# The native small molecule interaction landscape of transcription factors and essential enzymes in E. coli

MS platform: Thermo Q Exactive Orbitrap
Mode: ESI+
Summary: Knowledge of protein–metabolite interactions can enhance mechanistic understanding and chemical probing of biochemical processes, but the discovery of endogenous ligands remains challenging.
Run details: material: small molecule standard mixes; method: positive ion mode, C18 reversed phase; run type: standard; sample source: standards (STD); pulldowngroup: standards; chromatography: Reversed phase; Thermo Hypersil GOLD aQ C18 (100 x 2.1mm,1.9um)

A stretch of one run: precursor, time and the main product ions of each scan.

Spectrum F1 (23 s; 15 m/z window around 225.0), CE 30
mz_values: [51.941, 55.935, 72.938, 84.960, 93.070, 178.971, 192.910, 196.933, 208.883, 210.921, 214.944, 218.868, 220.884, 222.932, 222.961, 223.930, 224.128, 224.927]
intensity_values: [6, 4, 5, 12, 4, 5, 6, 22, 4, 5, 4, 4, 7, 5, 8, 4, 10, 100]

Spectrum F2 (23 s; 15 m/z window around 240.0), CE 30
mz_values: [51.941, 55.935, 72.938, 89.060, 90.948, 180.888, 196.932, 197.890, 198.898, 206.888, 208.883, 215.901, 218.868, 224.898, 224.927, 225.899, 226.893, 236.878]
intensity_values: [3, 4, 5, 2, 3, 11, 5, 6, 4, 3, 26, 9, 3, 13, 19, 7, 100, 10]

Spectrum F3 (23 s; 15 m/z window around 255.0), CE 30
mz_values: [51.941, 55.935, 57.936, 72.938, 90.948, 196.932, 197.891, 208.883, 215.901, 218.868, 220.885, 224.927, 226.893, 227.895, 236.878, 244.860, 252.921, 253.880]
intensity_values: [61, 45, 27, 48, 30, 29, 29, 46, 48, 67, 38, 100, 45, 28, 35, 30, 30, 78]

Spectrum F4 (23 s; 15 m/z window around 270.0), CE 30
mz_values: [51.941, 55.935, 72.938, 180.888, 197.890, 208.883, 215.901, 218.868, 219.876, 224.899, 224.927, 226.893, 227.894, 236.878, 253.880, 254.888, 264.873, 264.913]
intensity_values: [17, 11, 11, 19, 12, 39, 14, 22, 13, 8, 19, 100, 8, 25, 16, 29, 28, 10]

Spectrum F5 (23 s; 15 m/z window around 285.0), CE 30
mz_values: [51.941, 55.935, 72.938, 89.060, 180.888, 208.883, 215.901, 218.868, 219.874, 224.927, 226.894, 236.878, 253.881, 254.888, 264.872, 274.909, 282.883, 284.893]
intensity_values: [49, 26, 25, 23, 23, 58, 23, 52, 34, 23, 100, 38, 31, 39, 55, 79, 62, 29]

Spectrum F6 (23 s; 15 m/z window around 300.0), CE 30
mz_values: [51.941, 55.935, 72.938, 132.959, 208.883, 218.868, 219.874, 220.883, 224.927, 226.894, 236.878, 254.887, 264.872, 274.909, 276.875, 282.883, 284.895, 295.895]
intensity_values: [51, 20, 29, 22, 55, 66, 27, 19, 30, 100, 44, 40, 54, 39, 25, 63, 19, 27]

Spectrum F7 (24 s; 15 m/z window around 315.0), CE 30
mz_values: [51.941, 55.935, 72.938, 77.042, 91.058, 93.037, 208.883, 218.868, 226.893, 236.878, 254.888, 287.832, 298.824, 302.818, 302.910, 308.809, 308.900, 314.818]
intensity_values: [70, 28, 33, 44, 53, 65, 55, 32, 100, 33, 53, 31, 27, 31, 30, 65, 36, 45]

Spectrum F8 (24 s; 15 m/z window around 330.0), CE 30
mz_values: [51.941, 75.027, 77.042, 91.058, 93.037, 98.985, 136.061, 196.932, 208.883, 224.927, 226.894, 286.872, 296.856, 297.815, 308.856, 312.872, 314.867, 329.324]
intensity_values: [25, 13, 17, 18, 39, 13, 15, 18, 13, 31, 20, 28, 27, 17, 20, 13, 100, 27]

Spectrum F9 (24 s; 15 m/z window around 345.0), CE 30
mz_values: [51.941, 59.032, 61.011, 73.047, 75.027, 77.042, 79.021, 83.086, 91.058, 93.037, 105.073, 178.971, 297.816, 312.902, 329.323, 330.326, 330.912, 343.340]
intensity_values: [15, 13, 15, 13, 26, 65, 20, 11, 69, 100, 24, 11, 12, 19, 86, 25, 24, 14]

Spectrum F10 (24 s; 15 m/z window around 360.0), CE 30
mz_values: [51.941, 55.935, 215.902, 219.876, 224.926, 226.894, 254.889, 285.816, 287.832, 302.819, 308.808, 314.819, 314.868, 318.792, 326.817, 336.803, 352.848, 354.852]
intensity_values: [41, 21, 32, 22, 19, 37, 17, 20, 23, 17, 34, 29, 33, 27, 19, 100, 48, 17]

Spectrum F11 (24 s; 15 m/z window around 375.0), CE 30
mz_values: [51.941, 55.935, 91.058, 208.884, 224.928, 226.893, 296.857, 308.856, 313.861, 314.867, 324.851, 331.871, 336.802, 352.847, 353.848, 355.870, 368.892, 370.857]
intensity_values: [40, 22, 17, 21, 19, 33, 40, 22, 23, 66, 20, 14, 18, 100, 14, 27, 26, 24]

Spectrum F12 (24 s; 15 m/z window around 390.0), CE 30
mz_values: [51.941, 55.935, 57.071, 71.086, 72.938, 149.023, 150.027, 167.034, 191.880, 208.884, 226.893, 308.809, 335.846, 352.846, 358.836, 374.831, 383.812, 388.884]
intensity_values: [22, 7, 16, 16, 7, 100, 10, 13, 6, 9, 13, 9, 10, 10, 6, 10, 8, 7]

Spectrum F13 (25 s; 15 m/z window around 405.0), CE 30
mz_values: [51.941, 57.936, 84.960, 208.884, 226.894, 254.888, 264.873, 280.814, 287.830, 308.808, 314.818, 326.817, 336.802, 352.847, 354.814, 362.822, 382.807, 384.824]
intensity_values: [43, 23, 23, 51, 100, 21, 29, 27, 27, 47, 34, 34, 98, 28, 41, 28, 23, 22]

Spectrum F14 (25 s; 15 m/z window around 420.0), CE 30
mz_values: [51.941, 57.071, 71.086, 72.089, 85.102, 91.755, 127.148, 149.023, 208.884, 226.894, 280.812, 282.882, 293.176, 302.913, 308.807, 314.868, 336.803, 381.843]
intensity_values: [16, 49, 100, 7, 67, 9, 16, 98, 8, 16, 7, 10, 9, 7, 7, 6, 7, 7]

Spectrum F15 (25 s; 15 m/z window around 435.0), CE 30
mz_values: [51.941, 56.230, 65.522, 78.413, 84.583, 84.960, 85.102, 91.754, 105.199, 132.281, 161.504, 209.991, 226.892, 336.806, 354.815, 379.313, 411.899, 428.776]
intensity_values: [100, 42, 41, 45, 41, 40, 53, 83, 44, 46, 45, 54, 80, 59, 63, 60, 49, 69]

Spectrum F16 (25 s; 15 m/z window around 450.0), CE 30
mz_values: [51.941, 57.071, 71.086, 85.102, 133.130, 149.023, 232.803, 287.831, 318.792, 336.803, 368.786, 386.797, 389.410, 414.791, 416.440, 424.776, 427.778, 428.776]
intensity_values: [37, 17, 25, 32, 16, 91, 18, 16, 18, 38, 21, 37, 19, 32, 17, 100, 22, 19]

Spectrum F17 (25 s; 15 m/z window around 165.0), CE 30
mz_values: [55.935, 56.943, 72.938, 90.948, 104.964, 105.935, 108.958, 116.966, 118.943, 122.974, 123.945, 130.981, 132.958, 134.974, 136.953, 150.969, 158.990, 159.013]
intensity_values: [39, 33, 63, 100, 26, 34, 37, 22, 18, 25, 62, 32, 62, 24, 36, 36, 24, 35]

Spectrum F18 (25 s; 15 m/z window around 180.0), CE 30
mz_values: [51.941, 67.936, 72.938, 90.948, 102.948, 114.948, 119.951, 132.959, 134.956, 150.951, 152.966, 154.907, 159.013, 163.977, 168.961, 169.894, 173.005, 177.956]
intensity_values: [53, 33, 34, 47, 44, 28, 54, 100, 37, 64, 42, 94, 27, 72, 38, 34, 35, 81]

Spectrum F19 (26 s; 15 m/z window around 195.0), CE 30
mz_values: [51.941, 55.935, 67.936, 72.938, 89.060, 90.948, 102.948, 132.959, 145.967, 163.977, 168.974, 174.985, 177.956, 184.969, 186.935, 189.000, 191.972, 194.117]
intensity_values: [27, 16, 21, 20, 52, 25, 23, 39, 30, 60, 32, 41, 100, 52, 20, 47, 29, 20]

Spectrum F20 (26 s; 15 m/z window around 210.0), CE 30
mz_values: [51.941, 55.935, 72.938, 90.948, 99.044, 102.948, 116.963, 132.959, 134.974, 141.000, 168.937, 177.956, 179.000, 186.948, 196.933, 201.923, 202.963, 203.016]
intensity_values: [23, 24, 23, 25, 19, 13, 12, 18, 14, 16, 13, 16, 26, 20, 100, 15, 14, 21]

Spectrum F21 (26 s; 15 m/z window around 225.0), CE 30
mz_values: [51.941, 72.938, 84.960, 93.070, 95.050, 102.971, 110.072, 178.971, 192.911, 196.933, 208.883, 210.921, 214.944, 220.884, 222.932, 222.961, 224.128, 224.927]
intensity_values: [6, 4, 21, 4, 4, 5, 5, 6, 13, 21, 4, 10, 4, 7, 6, 9, 9, 100]

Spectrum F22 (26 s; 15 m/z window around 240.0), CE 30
mz_values: [51.941, 55.936, 72.938, 90.948, 120.011, 151.983, 180.888, 196.932, 197.890, 198.899, 208.883, 215.901, 218.868, 224.898, 224.927, 225.896, 226.893, 236.878]
intensity_values: [5, 6, 6, 4, 5, 5, 13, 6, 7, 4, 27, 10, 4, 13, 26, 7, 100, 10]

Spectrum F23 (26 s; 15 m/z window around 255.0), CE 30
mz_values: [51.941, 55.935, 72.938, 84.960, 90.948, 132.958, 196.932, 208.883, 209.892, 215.902, 218.868, 220.885, 222.961, 224.927, 226.894, 244.860, 252.922, 253.881]
intensity_values: [73, 51, 58, 36, 43, 41, 34, 52, 30, 54, 65, 47, 34, 100, 42, 37, 35, 67]

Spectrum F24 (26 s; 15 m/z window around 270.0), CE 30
mz_values: [51.941, 55.935, 72.938, 134.069, 180.888, 197.891, 208.883, 209.892, 215.902, 218.868, 219.876, 224.927, 226.894, 236.878, 253.880, 254.888, 264.873, 264.913]
intensity_values: [23, 17, 13, 15, 21, 16, 44, 11, 16, 31, 19, 22, 100, 25, 21, 30, 32, 14]

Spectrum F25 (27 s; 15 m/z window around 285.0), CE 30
mz_values: [51.941, 55.935, 132.958, 171.993, 173.992, 174.008, 174.969, 176.007, 208.883, 218.868, 226.893, 234.989, 236.878, 254.888, 264.872, 274.909, 282.883, 285.088]
intensity_values: [17, 11, 14, 37, 16, 100, 16, 47, 16, 21, 34, 26, 11, 12, 13, 31, 16, 18]

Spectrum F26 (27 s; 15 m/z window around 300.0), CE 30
mz_values: [51.941, 55.935, 72.938, 90.948, 132.959, 179.924, 180.888, 208.883, 218.868, 219.875, 224.927, 226.894, 236.878, 254.888, 264.874, 274.910, 284.893, 295.892]
intensity_values: [47, 31, 39, 30, 29, 31, 31, 46, 64, 37, 30, 100, 44, 29, 35, 54, 31, 28]

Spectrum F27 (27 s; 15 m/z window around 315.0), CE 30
mz_values: [51.941, 93.037, 118.086, 119.090, 163.992, 182.002, 199.967, 201.983, 202.985, 203.980, 204.982, 205.982, 207.982, 209.979, 215.995, 225.993, 226.893, 227.990]
intensity_values: [5, 6, 100, 6, 4, 12, 5, 79, 6, 30, 5, 5, 50, 17, 5, 27, 5, 9]

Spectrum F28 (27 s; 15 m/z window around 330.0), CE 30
mz_values: [91.058, 93.037, 118.086, 168.021, 174.021, 182.902, 196.933, 198.028, 212.012, 214.012, 216.007, 218.011, 224.927, 296.858, 301.095, 314.867, 329.090, 329.322]
intensity_values: [22, 54, 64, 27, 90, 28, 24, 28, 69, 89, 37, 100, 29, 27, 46, 71, 96, 27]

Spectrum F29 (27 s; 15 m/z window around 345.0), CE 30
mz_values: [51.941, 59.032, 61.011, 73.047, 75.027, 77.042, 79.022, 91.058, 93.037, 105.073, 119.089, 224.928, 226.893, 312.903, 329.323, 330.326, 330.911, 343.338]
intensity_values: [15, 12, 15, 12, 28, 73, 24, 75, 97, 23, 11, 13, 19, 11, 100, 24, 22, 13]

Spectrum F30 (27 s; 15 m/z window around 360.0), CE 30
mz_values: [51.941, 69.034, 132.958, 196.933, 197.891, 224.927, 225.004, 226.893, 238.942, 294.968, 306.921, 312.980, 324.931, 336.801, 338.958, 340.974, 352.848, 359.063]
intensity_values: [39, 37, 41, 39, 33, 78, 59, 66, 77, 66, 35, 100, 36, 72, 45, 87, 37, 46]
